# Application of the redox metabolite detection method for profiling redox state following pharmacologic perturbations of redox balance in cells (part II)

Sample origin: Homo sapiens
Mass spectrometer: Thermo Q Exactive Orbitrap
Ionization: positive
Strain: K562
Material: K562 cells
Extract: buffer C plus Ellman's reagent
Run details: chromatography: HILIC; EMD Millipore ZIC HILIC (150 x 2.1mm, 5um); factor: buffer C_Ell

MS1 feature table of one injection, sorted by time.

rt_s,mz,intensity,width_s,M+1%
490,270.154,1.3e5,13,-
490,243.108,1.2e5,17,-
490,407.020,1.2e5,13,-
490,226.082,9.4e4,35,-
490,464.373,9.3e4,41,-
490,306.129,8.6e4,13,-
490,263.052,7.1e4,11,-
490,350.977,5.6e4,9,-
490,538.163,4.9e4,11,-
492,117.066,1.3e5,13,-
492,276.144,1.3e5,15,-
492,291.021,9.0e4,9,-
492,213.015,8.8e4,11,-
492,246.001,8.7e4,19,-
492,229.129,7.8e4,11,-
492,400.243,7.0e4,13,-
492,265.179,6.8e4,17,-
492,466.175,5.3e4,9,-
494,269.039,9.3e5,11,-
494,203.102,6.0e5,22,-
494,204.086,5.0e5,13,-
494,245.113,2.6e5,30,-
494,361.207,2.4e5,15,-
494,398.008,2.2e5,37,-
494,429.003,1.4e5,11,-
494,150.076,1.0e5,11,-
494,136.021,1.0e5,76,-
494,186.076,1.0e5,13,-
494,98.984,8.0e4,46,-
494,221.113,7.9e4,15,-
494,191.066,7.5e4,17,-
494,173.021,7.4e4,9,-
494,444.244,7.3e4,15,-
494,539.031,6.9e4,9,-
494,334.139,6.7e4,11,-
494,378.942,6.4e4,11,-
494,154.086,5.8e4,17,-
494,238.180,5.5e4,22,-
496,259.092,9.7e5,13,11
496,260.123,2.2e5,22,-
